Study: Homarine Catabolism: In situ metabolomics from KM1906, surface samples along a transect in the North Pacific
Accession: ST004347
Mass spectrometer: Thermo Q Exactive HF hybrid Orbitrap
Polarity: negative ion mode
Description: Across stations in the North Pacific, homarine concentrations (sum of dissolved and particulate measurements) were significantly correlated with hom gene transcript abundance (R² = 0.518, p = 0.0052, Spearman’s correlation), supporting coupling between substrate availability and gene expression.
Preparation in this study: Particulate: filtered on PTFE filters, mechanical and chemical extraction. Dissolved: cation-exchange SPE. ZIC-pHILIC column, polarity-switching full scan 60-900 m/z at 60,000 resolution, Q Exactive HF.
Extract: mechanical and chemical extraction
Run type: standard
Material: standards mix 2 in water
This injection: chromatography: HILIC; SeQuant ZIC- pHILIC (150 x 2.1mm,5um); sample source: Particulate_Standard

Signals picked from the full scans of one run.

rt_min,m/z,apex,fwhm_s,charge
16.06,338.895,5.5e4,6,-
16.07,101.060,2.9e5,119,-
16.07,144.974,8.6e4,88,-
16.07,212.235,8.2e4,39,-
16.07,235.121,6.9e4,21,-
16.07,293.891,4.9e4,10,-
16.09,187.144,1.4e5,24,-
16.10,209.009,3.0e5,12,-
16.12,165.018,2.3e5,23,-
16.12,143.070,5.2e4,8,-
16.13,270.925,9.3e4,19,-
16.13,210.991,8.0e4,15,-
16.13,187.097,7.2e4,36,-
16.13,102.027,5.8e4,26,-
16.15,114.933,1.9e5,69,-
16.15,123.901,6.6e4,21,-
16.15,227.201,5.5e4,12,-
16.18,61.001,2.4e5,15,-
16.18,99.008,7.0e4,6,-
16.20,297.917,7.9e4,43,-
16.23,61.017,1.0e5,9,-
16.23,215.009,6.2e4,6,-
16.23,158.016,5.4e4,9,-
16.23,475.843,4.8e4,4,-
16.24,214.081,3.8e5,19,-
16.24,145.051,3.5e5,4,-
16.24,121.051,2.5e5,5,-
16.24,157.051,2.2e5,6,-
16.24,105.045,2.0e5,7,-
16.24,148.051,1.9e5,6,-
16.24,92.024,1.9e5,5,-
16.24,68.013,1.9e5,10,-
16.24,136.050,1.9e5,5,-
16.24,122.035,1.8e5,6,-
16.24,134.035,1.8e5,5,-
16.24,118.040,1.8e5,5,-
16.24,130.040,1.8e5,5,-
16.24,249.145,1.4e5,22,-
16.24,175.061,1.4e5,5,-
16.24,123.055,1.3e5,5,-
16.24,133.051,1.2e5,7,-
16.24,186.078,1.1e5,6,-
16.24,110.035,1.0e5,8,-
16.24,177.077,9.3e4,6,-
16.24,121.040,8.4e4,7,-
16.24,138.066,8.0e4,19,-
16.24,111.019,7.5e4,12,-
16.24,94.029,5.9e4,24,-
16.24,173.046,5.8e4,6,-
16.24,143.915,5.6e4,13,-
16.26,91.029,3.9e5,5,-
16.26,120.056,3.0e5,5,-
16.26,171.066,2.3e5,5,-
16.26,150.066,1.6e5,7,-
16.26,161.045,7.0e4,15,-
16.26,166.061,5.9e4,7,-
16.27,357.884,6.4e4,18,-
16.27,61.027,4.7e4,12,-
16.29,63.961,5.5e4,5,-
16.32,172.006,2.7e5,18,-
16.32,146.096,5.8e4,8,-
16.32,380.905,5.1e4,12,-
16.33,145.051,3.2e5,9,-
16.33,108.019,6.5e4,14,-
16.33,518.849,6.2e4,6,-
16.33,311.902,6.1e4,20,-
16.35,100.984,3.7e5,114,-
16.35,61.115,1.8e5,12,-
16.35,340.930,6.8e4,8,-
16.35,129.018,5.6e4,7,-
16.37,358.060,2.8e5,18,-
16.37,337.897,1.2e5,24,-
16.37,352.858,6.2e4,28,-
16.38,280.903,1.1e5,14,-
16.40,227.057,1.5e5,34,-
16.40,473.282,6.9e4,57,-
16.40,215.082,6.0e4,6,-
16.41,141.000,2.2e5,18,-
16.41,118.040,1.8e5,5,-
16.41,532.025,1.6e5,19,-
16.41,259.921,8.1e4,46,-
16.43,540.831,6.3e4,13,-
16.46,146.024,8.1e4,81,-
16.46,396.970,6.4e4,6,-
16.46,74.023,6.0e4,21,-
16.46,415.876,5.9e4,19,-
16.46,242.176,5.0e4,6,-
16.47,198.954,2.0e5,158,-
16.47,220.936,7.8e4,34,-
16.50,214.081,3.2e5,7,-
16.50,257.925,1.1e5,84,-
16.50,112.984,5.5e4,34,-
16.52,110.939,1.2e5,30,-
16.52,360.888,5.8e4,11,-
16.54,112.936,1.9e5,31,-
16.54,270.889,7.2e4,16,-
16.54,158.016,5.6e4,17,-
16.55,72.992,8.4e4,25,-
16.55,210.991,5.8e4,13,-
16.55,112.998,5.6e4,6,-
16.57,92.024,2.6e5,4,-
16.57,81.045,1.8e5,11,-
16.57,108.019,1.2e5,12,-
16.57,65.997,9.8e4,13,-
16.57,121.040,9.0e4,13,-
16.57,366.927,8.1e4,18,-
16.58,235.121,6.7e4,6,-
16.58,475.842,5.7e4,11,-
16.58,197.957,5.3e4,15,-
16.58,129.018,4.9e4,15,-
16.60,357.884,6.2e4,13,-
16.61,147.067,9.4e4,22,-
16.61,177.077,9.2e4,11,-
16.61,380.862,8.9e4,41,-
16.61,105.935,8.1e4,76,-
16.61,198.078,6.5e4,18,-
16.61,146.035,5.4e4,6,-
16.63,145.051,3.3e5,11,-
16.63,163.062,2.4e5,11,-
16.63,148.051,2.2e5,11,-
16.63,131.035,2.0e5,11,-
16.63,130.040,1.9e5,13,-
16.63,122.035,1.8e5,10,-
16.63,118.040,1.7e5,7,-
16.63,107.024,1.6e5,15,-
16.63,338.895,8.6e4,33,-
16.63,149.046,7.8e4,10,-
16.63,173.082,6.2e4,9,-
16.63,136.942,5.1e4,15,-
16.63,140.977,5.1e4,15,-
16.64,234.921,1.1e5,69,-
16.64,119.024,7.8e4,23,-
16.64,215.009,7.0e4,7,-
16.66,152.046,4.7e4,8,-
16.66,123.958,4.7e4,20,-
16.67,398.873,1.2e5,20,-
16.67,173.046,8.0e4,19,-
16.67,160.051,7.9e4,12,-
16.67,283.630,6.6e4,46,-
16.67,212.235,6.2e4,21,-
16.67,135.970,4.9e4,10,-
16.69,215.082,8.0e4,9,-
16.69,396.970,6.5e4,13,-
16.69,206.163,5.6e4,16,-
16.71,359.880,6.2e4,9,-
16.72,161.045,5.6e4,20,-
16.74,212.017,1.4e5,73,-
16.74,227.057,1.0e5,16,-
16.75,214.081,3.8e5,8,-
16.75,294.903,4.9e4,7,-
16.77,227.201,5.5e4,7,-
16.78,215.009,4.8e4,5,-
16.80,209.008,6.1e4,7,-
16.80,164.951,5.6e4,6,-
16.81,293.176,6.6e4,21,-
16.81,187.097,5.5e4,26,-
16.81,259.921,5.4e4,10,-
16.86,100.039,7.8e4,7,-
16.88,65.013,3.0e5,4,-
16.88,66.008,2.1e5,4,-
16.88,108.019,1.7e5,5,-
16.88,177.077,1.4e5,11,-
16.88,138.066,1.2e5,11,-
16.88,67.029,6.2e4,7,-
16.88,146.035,5.7e4,7,-
16.88,135.055,4.9e4,9,-
16.91,115.075,3.6e5,431,-
16.91,320.895,1.3e5,35,-
16.91,293.891,8.4e4,21,-
16.91,63.961,5.0e4,21,-
16.92,472.951,5.5e4,8,-
16.92,102.027,5.5e4,7,-
16.94,152.985,1.1e5,13,-
16.95,338.895,6.8e4,11,-
16.97,458.839,1.0e5,70,-
16.99,406.902,8.8e4,24,-
16.99,129.018,6.9e4,27,-
17.00,370.869,8.9e4,68,-
17.00,134.046,4.7e4,6,-
17.02,235.953,2.5e5,171,-
17.02,151.039,7.7e4,39,-
17.02,235.121,5.6e4,8,-
17.02,184.967,5.4e4,8,-
17.02,518.850,4.8e4,4,-
17.05,220.936,7.1e4,40,-
17.05,72.008,6.4e4,10,-
17.08,310.902,3.4e5,190,-
17.08,270.889,6.9e4,8,-
17.10,101.060,2.7e5,32,-
17.13,233.924,1.5e5,34,-
17.13,159.011,6.7e4,24,-
17.14,280.903,9.4e4,51,-
17.14,293.891,7.5e4,18,-
17.14,312.899,7.0e4,19,-
17.14,518.849,5.8e4,6,-
17.16,141.000,2.4e5,64,-
17.16,212.132,1.1e5,31,-
17.16,112.998,8.3e4,17,-
17.16,270.925,5.4e4,9,-
17.17,61.998,2.0e5,208,-
